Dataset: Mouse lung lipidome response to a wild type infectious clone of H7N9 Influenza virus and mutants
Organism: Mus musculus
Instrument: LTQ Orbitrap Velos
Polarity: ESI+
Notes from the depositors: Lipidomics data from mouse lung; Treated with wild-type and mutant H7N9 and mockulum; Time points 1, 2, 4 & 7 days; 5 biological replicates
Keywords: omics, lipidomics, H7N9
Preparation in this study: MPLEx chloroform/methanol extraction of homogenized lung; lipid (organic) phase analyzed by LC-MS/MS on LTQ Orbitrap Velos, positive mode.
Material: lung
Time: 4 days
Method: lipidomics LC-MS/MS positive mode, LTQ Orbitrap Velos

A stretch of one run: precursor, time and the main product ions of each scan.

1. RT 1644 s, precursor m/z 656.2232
371.0829 [100]
355.0778 [38]
445.1044 [36]
223.0373 [23]
593.1013 [23]
206.9792 [7]
297.1508 [5]
429.0767 [4]
389.0056 [4]
371.8475 [2]
577.0877 [2]

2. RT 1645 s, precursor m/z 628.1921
341.2959 [100]
371.0902 [54]
610.5123 [33]
342.2838 [32]
445.1390 [24]
565.4637 [23]
609.4904 [22]
611.5063 [22]
593.1768 [20]
355.0840 [15]
222.9414 [12]
592.4936 [9]
523.2431 [6]
583.4975 [6]
568.4033 [6]
511.4330 [6]
570.4827 [6]
339.1943 [6]
567.2648 [6]
547.5637 [6]
482.3354 [5]
363.3472 [5]
487.4215 [5]
529.6214 [5]
269.1867 [5]
554.4917 [4]
582.7708 [4]
364.6736 [4]
443.3426 [4]
564.3292 [4]
415.2834 [4]
433.3535 [4]
491.2696 [4]
546.3673 [4]
270.2161 [4]
505.2914 [4]

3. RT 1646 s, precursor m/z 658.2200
373.1151 [100]
371.1018 [54]
447.1519 [44]
595.2267 [38]
372.1189 [36]
357.0342 [29]
223.0914 [22]
355.0989 [22]
446.1129 [15]
356.1026 [12]
445.1061 [12]
640.5818 [11]
225.0086 [10]
224.0756 [10]
207.0253 [8]
641.5707 [8]
639.6302 [6]
577.4734 [6]
297.1711 [5]
209.0331 [5]
594.3384 [5]
560.5785 [5]
267.1775 [4]
431.1804 [4]
299.0573 [4]
559.6036 [4]
600.3943 [3]
579.2885 [3]
207.9861 [3]
613.4331 [2]
453.5212 [2]
521.1239 [2]
623.5099 [2]

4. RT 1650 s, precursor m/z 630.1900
612.4453 [100]
613.4240 [56]
573.3490 [39]
341.3488 [38]
595.2733 [35]
567.4312 [34]
373.1003 [29]
371.2066 [27]
572.3975 [26]
549.3802 [25]
611.5778 [25]
531.4493 [24]
345.2333 [22]
585.2273 [21]
420.2876 [19]
342.3379 [17]
343.3920 [17]
570.3335 [16]
513.3531 [16]
489.2963 [16]
545.2328 [16]
541.7780 [15]
525.1339 [14]
471.2492 [14]
372.1661 [13]
223.0084 [13]
556.3733 [12]
353.1943 [12]
554.4498 [12]
558.0961 [11]
417.3314 [11]
515.5093 [11]
548.4309 [11]
346.4256 [11]
195.1092 [10]
238.8795 [10]

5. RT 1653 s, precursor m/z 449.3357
431.2798 [100]
404.3190 [29]
432.3593 [25]
389.3943 [17]
433.2380 [15]
391.4710 [14]
387.3019 [9]
440.8827 [8]
417.4052 [8]
393.2798 [7]
375.4414 [6]
413.3991 [6]
290.2450 [6]
285.1826 [5]
368.3646 [5]
337.2530 [5]
100.0644 [5]
407.3736 [5]
181.1745 [5]
421.4322 [5]
329.2664 [5]
390.2961 [4]
345.2850 [4]
352.2780 [4]
373.3334 [4]
122.9711 [4]
295.3207 [4]
151.1752 [4]
291.2375 [4]
362.3652 [4]
321.3713 [3]
141.0962 [3]
261.2002 [3]
323.2444 [3]
177.0781 [3]
419.5094 [3]

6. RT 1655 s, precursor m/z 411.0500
216.9594 [100]
355.2255 [26]
329.2341 [13]
393.0306 [11]

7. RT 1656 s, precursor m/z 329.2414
98.9838 [100]
329.2416 [90]
195.0350 [22]
268.2617 [16]
116.9674 [11]
255.1192 [6]
174.9914 [4]
197.0774 [4]
183.0623 [4]
184.8560 [2]
176.9880 [2]
187.1099 [2]

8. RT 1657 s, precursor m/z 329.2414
252.9618 [100]
250.9400 [42]
311.2599 [28]
268.3365 [17]
284.2142 [12]
312.2450 [10]
269.2715 [7]
174.9492 [7]
255.1815 [6]
181.0823 [4]
177.1290 [3]
253.8968 [3]
267.2424 [3]
237.2294 [3]
209.1642 [3]
266.2491 [3]
194.9911 [2]
198.1961 [2]
137.0219 [2]
283.2249 [2]
239.1218 [2]

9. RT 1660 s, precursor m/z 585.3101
567.4347 [100]
194.9993 [82]
568.4305 [35]
522.2960 [31]
540.4517 [30]
525.4246 [21]
487.4922 [19]
527.3323 [18]
509.3263 [17]
523.4341 [15]
372.9888 [14]
325.2073 [13]
549.1115 [12]
471.2872 [10]
500.1680 [10]
453.3525 [10]
273.2768 [10]
413.2015 [10]
181.1261 [9]
467.4434 [9]
524.7808 [9]
277.1348 [9]
521.5347 [9]
379.2418 [9]
397.1537 [9]
353.4092 [9]
295.2846 [8]
137.1459 [8]
493.3210 [8]
300.2177 [7]
434.4445 [7]
267.1114 [7]
335.0298 [7]
300.9825 [6]
512.5779 [6]
409.2775 [6]

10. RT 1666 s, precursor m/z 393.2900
281.1229 [100]
149.9461 [82]
149.0491 [79]
280.1365 [74]
150.9704 [56]
375.2950 [51]
154.9062 [33]
113.0608 [33]
114.0798 [26]
262.9842 [24]
279.1269 [17]
167.9714 [16]
239.1931 [15]
262.0294 [15]
167.0735 [13]
168.9947 [12]
333.2018 [10]
261.1819 [9]
357.3586 [9]
335.2993 [8]
376.2730 [7]
295.1867 [6]
330.0707 [6]
348.2708 [6]
123.1398 [5]
235.1249 [5]
137.1085 [4]
305.2292 [4]
233.1219 [4]
291.2335 [4]
312.1711 [3]
177.2027 [3]
125.1406 [3]
99.1324 [3]
217.1375 [3]
191.2086 [3]

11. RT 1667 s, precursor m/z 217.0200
199.1121 [100]
173.0738 [75]
157.0515 [65]
155.0196 [51]
175.9678 [41]
174.9093 [20]
157.9985 [19]
185.1749 [13]
199.9853 [13]
114.9546 [10]
147.0016 [10]
129.0552 [8]
85.0402 [7]
183.0477 [6]
189.1735 [5]
141.1591 [4]
159.0248 [3]
160.0066 [3]
133.0577 [3]
142.9099 [3]
181.1001 [2]
171.0890 [2]

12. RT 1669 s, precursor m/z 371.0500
328.9813 [100]
355.0691 [36]
259.1672 [29]
353.0778 [25]
194.9567 [24]
311.0449 [14]
294.9901 [13]
241.1098 [11]
128.9355 [8]
147.0040 [6]
269.0281 [4]
352.2213 [4]
268.2669 [4]
354.1647 [3]
326.2466 [3]
237.1031 [3]
328.1280 [3]
325.3269 [2]
161.0496 [2]
313.0974 [2]

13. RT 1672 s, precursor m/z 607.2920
413.2515 [100]
323.1562 [20]
216.9313 [14]
589.4446 [3]

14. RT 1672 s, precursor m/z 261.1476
187.1425 [100]
243.2107 [62]
129.1385 [60]
109.0995 [60]
243.1757 [51]
183.8771 [50]
129.0282 [44]
144.9320 [42]
125.9909 [40]

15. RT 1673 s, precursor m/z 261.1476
243.2036 [100]
244.1984 [21]
233.2316 [15]
225.1153 [12]
205.1390 [11]
215.1865 [11]
187.1886 [10]
147.1798 [10]
123.1522 [10]
137.0787 [9]
95.0227 [7]
203.1349 [5]
139.0246 [5]
213.1726 [5]
216.1722 [5]
155.1465 [5]
126.8315 [4]
124.9731 [4]
191.1490 [3]
184.1819 [3]
219.1529 [3]
165.1091 [3]
159.0006 [2]
129.1649 [2]

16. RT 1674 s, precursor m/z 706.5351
183.9859 [100]
688.4816 [12]
521.4392 [5]
646.5310 [4]
648.6694 [4]
689.3286 [3]
608.4888 [3]
661.5245 [3]

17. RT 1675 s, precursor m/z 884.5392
797.5027 [100]
184.0725 [18]
513.2337 [12]
465.2329 [5]
498.5480 [3]
419.0466 [3]
759.8419 [3]
614.1220 [3]
279.2078 [2]
640.5642 [2]
223.8337 [2]
833.0848 [2]
609.2800 [2]

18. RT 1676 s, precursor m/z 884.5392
797.5806 [100]
699.6434 [19]
866.5424 [12]
799.3434 [7]
798.4274 [6]
867.5172 [5]
824.6237 [3]
848.6140 [3]
741.7024 [2]
825.5690 [2]
763.0371 [2]

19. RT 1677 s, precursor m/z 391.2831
279.0898 [100]
148.9138 [91]
113.0722 [32]
260.9984 [22]
166.9218 [20]

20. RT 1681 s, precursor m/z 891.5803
873.7123 [100]
804.6461 [94]
706.6309 [76]
507.2444 [73]
506.2831 [68]
833.5907 [60]
607.2719 [57]
845.7374 [39]
806.5444 [35]
219.0779 [33]
828.2441 [33]
872.9878 [33]
874.6487 [31]
592.4272 [31]
861.6176 [24]
843.5793 [23]
552.3818 [23]
608.1676 [22]
831.5265 [22]
505.2116 [21]
755.6992 [20]
770.6825 [19]
855.1024 [19]
496.3691 [18]
217.1603 [18]
440.2637 [16]
543.0863 [16]
835.1036 [15]
761.5349 [15]
856.7737 [14]
847.5673 [14]
606.1464 [14]
693.4292 [14]
828.9026 [13]
743.3125 [12]
477.5031 [12]

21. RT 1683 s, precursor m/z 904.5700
817.5287 [100]
886.4967 [54]
887.6521 [47]
719.5675 [34]
872.7936 [14]
844.6737 [14]
818.5730 [14]
846.8215 [13]
845.7332 [12]
868.6802 [12]
819.6051 [12]
573.5364 [11]
605.6011 [11]
742.5963 [11]
631.9604 [11]
621.1517 [11]
803.6455 [11]
287.0507 [10]
820.3700 [9]
793.0144 [9]
869.5946 [9]
852.5320 [8]
636.6815 [8]
426.3040 [8]
786.6135 [8]
603.6760 [8]
599.4885 [6]
507.2165 [6]
553.8617 [6]
854.1206 [5]
505.4291 [5]
860.5999 [5]
592.2480 [5]
822.7131 [5]
721.5209 [5]
397.3291 [5]

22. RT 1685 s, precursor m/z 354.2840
103.0672 [100]
175.0388 [83]
337.2211 [35]
336.3400 [9]
266.9750 [6]
309.2648 [4]

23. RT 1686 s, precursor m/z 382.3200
103.0651 [100]
175.0937 [72]
323.3642 [50]
364.3265 [48]
337.3297 [27]
365.2876 [10]
322.3189 [10]
346.3724 [10]
341.2383 [8]
336.6680 [6]
324.1947 [5]
311.3679 [4]
347.3230 [3]
294.2054 [3]
339.0898 [3]
283.2903 [3]
340.3359 [3]
171.2229 [3]
250.2656 [3]
189.1388 [2]
277.3196 [2]

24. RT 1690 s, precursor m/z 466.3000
448.3368 [100]
421.3432 [70]
449.2936 [24]
312.2931 [19]
420.3407 [17]
447.4347 [13]
403.3286 [12]
406.2300 [11]
430.4033 [9]
407.2697 [9]
402.7195 [7]
431.3682 [7]
392.4053 [6]
123.0055 [6]
380.8076 [6]
408.3344 [5]
295.1966 [5]
423.2640 [4]
391.3369 [4]
369.2650 [4]
336.1552 [3]
294.2424 [3]
345.1908 [3]
239.0837 [3]
309.1962 [3]
276.1537 [3]
329.1954 [3]
113.0423 [2]
273.3297 [2]
272.2635 [2]
191.1605 [2]
388.3667 [2]
137.0204 [2]
180.0570 [2]
405.3885 [2]

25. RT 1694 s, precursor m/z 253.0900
235.2238 [100]
210.9926 [81]
195.0035 [69]
217.2091 [24]
193.0122 [13]
207.2314 [11]
197.1397 [11]
168.9802 [10]
236.1682 [8]
179.1690 [7]
111.1059 [7]
175.1961 [7]
123.0764 [6]
177.0819 [5]
137.0627 [5]
151.1477 [5]
208.9713 [4]
155.1685 [3]
164.1415 [3]
210.1936 [3]
147.0459 [3]
167.0353 [3]
189.1542 [3]
99.1229 [3]
100.1313 [3]
221.1756 [3]
196.1766 [3]
165.1933 [2]
182.8498 [2]
109.0554 [2]
153.1526 [2]
198.9931 [2]
194.0792 [2]

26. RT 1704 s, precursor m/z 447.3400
289.0597 [100]
141.0480 [65]
431.0804 [51]
307.2006 [38]
429.3461 [21]
85.0763 [16]
99.0060 [15]
430.3881 [6]
148.9916 [6]
387.3222 [4]
384.3049 [4]
402.2834 [4]
335.2215 [4]
389.2902 [3]
349.2773 [3]
327.2701 [2]
343.1436 [2]
361.9418 [2]
362.9865 [2]

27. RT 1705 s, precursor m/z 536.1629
299.0609 [100]
281.0503 [75]
149.0444 [58]
415.0353 [44]
344.9752 [24]
359.0277 [15]
167.0548 [13]
221.0835 [12]
341.0171 [10]
223.0626 [10]
326.9642 [6]
239.0939 [6]
225.0417 [5]
147.0651 [3]
355.0699 [3]
100.1118 [2]

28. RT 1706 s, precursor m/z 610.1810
355.0685 [100]
285.0086 [29]
221.0834 [28]
299.0605 [18]
149.0442 [17]
281.0497 [13]
239.0938 [12]
400.9832 [11]
415.0354 [9]
418.9944 [7]
344.9745 [5]
266.9977 [4]
167.0545 [3]
225.0414 [3]

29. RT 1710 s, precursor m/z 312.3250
294.1569 [100]
295.1207 [62]
267.1178 [48]
269.9728 [23]
183.0772 [14]
276.2867 [13]
194.0331 [11]
252.2046 [11]
152.1585 [10]
256.2061 [10]
277.2544 [9]
268.2761 [9]
266.1562 [9]
254.2205 [9]
239.0945 [7]
164.0759 [7]
197.2456 [7]
123.1180 [6]
227.0553 [6]
253.2028 [6]
120.9611 [5]
98.0857 [5]
238.0460 [5]
264.2111 [5]
178.1706 [4]
212.1756 [4]
285.1761 [4]
195.0620 [4]
223.9500 [4]
234.1985 [4]
192.1023 [3]
186.1428 [3]
233.0242 [2]
250.2276 [2]
142.1627 [2]
279.0136 [2]

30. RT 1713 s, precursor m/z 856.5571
769.5439 [100]
671.5828 [25]
838.6060 [22]
770.5408 [8]
183.9423 [4]
572.3221 [3]
820.7061 [2]

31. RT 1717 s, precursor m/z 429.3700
340.9819 [100]
318.8685 [47]
341.9950 [22]
411.3823 [9]
384.3113 [8]
297.2902 [5]
359.0705 [5]
412.2511 [4]
271.2005 [4]
270.2748 [4]
208.8432 [3]
366.3227 [3]
319.9343 [2]
369.0877 [2]

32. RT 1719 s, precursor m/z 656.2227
371.1195 [100]
593.2256 [50]
445.2457 [37]
355.1249 [33]
638.5449 [19]
223.1267 [19]
639.5326 [17]
207.0509 [14]
611.5106 [14]
372.0540 [9]
575.5483 [8]
297.1175 [8]
637.6244 [7]
502.9558 [6]
620.8157 [5]
563.5947 [5]
406.4768 [4]
577.3889 [4]
571.2601 [4]
341.4167 [4]
517.5615 [4]
558.4999 [4]
579.6340 [4]
281.1122 [4]
201.1716 [4]
598.5640 [4]
591.6110 [4]
511.4385 [4]
647.8840 [3]
596.4701 [3]
523.6085 [3]
627.0234 [3]
471.4507 [3]
315.1920 [3]
388.9954 [3]
597.3203 [3]

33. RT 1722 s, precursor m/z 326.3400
250.9981 [100]
308.1566 [49]
309.2285 [25]
284.2371 [22]
281.1847 [21]
163.2047 [14]
267.1553 [13]
175.0063 [10]
266.1939 [7]
291.1974 [7]
294.3563 [6]
253.1007 [5]
280.2775 [5]
283.0553 [5]
263.1607 [5]
290.3265 [5]
269.1918 [4]
153.1324 [3]
250.0947 [3]
215.1086 [3]
183.0653 [3]
252.1223 [3]
268.1465 [2]
249.3043 [2]
282.1004 [2]
238.1826 [2]
298.1844 [2]
123.0897 [2]
208.0378 [2]
270.2825 [2]
218.9867 [2]

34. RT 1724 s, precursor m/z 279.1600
205.0127 [100]
261.1805 [40]
149.0303 [23]
166.9836 [11]
243.1764 [8]
221.2072 [4]
137.1366 [2]
151.1636 [2]
195.2211 [2]
233.1005 [2]
207.0949 [2]
109.1020 [2]
223.1208 [2]
219.1124 [2]

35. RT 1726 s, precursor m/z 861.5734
592.2697 [100]
648.3625 [19]
676.5948 [17]
843.5240 [15]
774.6117 [13]
591.5763 [11]
498.3172 [11]
219.1101 [8]
844.5624 [7]
524.3047 [5]
486.2731 [4]
654.5288 [4]
770.6340 [4]
802.5323 [4]
593.2917 [3]
658.5375 [3]
212.9848 [3]
773.6310 [3]
787.4698 [3]
643.5951 [3]
468.2661 [2]
803.6965 [2]

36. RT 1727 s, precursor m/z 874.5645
689.6041 [100]
856.7164 [29]
787.4497 [27]
857.5300 [9]
690.4841 [7]
815.5649 [6]
733.5840 [6]
590.3450 [5]
816.6830 [5]
842.5540 [4]
575.5306 [4]
588.5345 [4]
811.3151 [4]
838.4963 [3]
770.5884 [3]
814.8890 [3]
855.7430 [3]
577.7731 [3]
671.5685 [3]
792.7554 [3]
765.7855 [3]
700.5009 [3]
858.1642 [3]
662.5238 [3]
524.4235 [2]
722.5616 [2]
789.5894 [2]
674.6746 [2]
341.3374 [2]

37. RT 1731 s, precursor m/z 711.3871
653.4398 [100]
693.4337 [74]
613.5895 [48]
648.5356 [34]
666.5359 [33]
630.4647 [19]
651.4453 [15]
692.3705 [14]
625.3251 [13]
655.4868 [12]
587.5929 [12]
492.7062 [11]
611.5996 [11]
624.3165 [11]
654.4403 [11]
517.1923 [11]
440.3603 [11]
690.2292 [10]
575.2015 [10]
703.2172 [9]
454.4264 [9]
633.5723 [9]
553.2390 [8]
583.3756 [8]
627.1339 [8]
321.1896 [8]
645.3264 [8]
350.2755 [8]
635.3618 [8]
668.7161 [8]
617.6088 [7]
526.3138 [7]
215.1038 [7]
676.3265 [7]
437.3246 [7]
537.5156 [6]

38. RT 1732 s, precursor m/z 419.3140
275.1099 [100]
127.0915 [60]
293.1353 [56]
401.3867 [32]
374.3837 [19]
149.0132 [15]
383.4200 [9]
274.0764 [8]
359.2188 [8]
375.2520 [6]
361.3439 [6]
345.2226 [6]
376.6864 [6]
356.2615 [5]
377.3250 [5]
363.2867 [5]
400.6797 [5]
279.1874 [4]
373.3312 [4]
337.8983 [3]
297.3463 [3]
289.2380 [3]
307.3578 [2]
301.1312 [2]
402.6910 [2]
280.3327 [2]
362.3233 [2]
101.1331 [2]
195.0893 [2]
343.2563 [2]
197.0172 [2]

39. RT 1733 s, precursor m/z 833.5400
648.3394 [100]
592.2139 [83]
747.5656 [55]
704.3478 [29]
649.5859 [15]
355.0493 [12]
746.4973 [11]
703.6920 [8]
815.6451 [8]
356.0066 [7]
774.5642 [7]
736.6288 [5]
280.9896 [4]
627.6276 [3]
207.9701 [3]
745.5527 [3]
357.0592 [3]
646.7989 [2]
219.2635 [2]
816.8331 [2]
773.5239 [2]
801.6594 [2]
341.0597 [2]
503.1862 [2]
814.5923 [2]

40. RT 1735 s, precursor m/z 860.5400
675.5437 [100]
773.5532 [49]
842.6533 [43]
801.5771 [12]
843.8047 [11]
653.6207 [9]
688.5254 [8]
674.5952 [6]
676.4355 [6]
207.9715 [6]
657.5538 [6]
772.4896 [5]
762.7295 [4]
673.5616 [4]
800.6564 [4]
775.5990 [4]
755.6600 [4]
719.6600 [3]
817.6134 [3]
831.1876 [2]
797.6222 [2]
824.6818 [2]
184.0186 [2]
744.3971 [2]
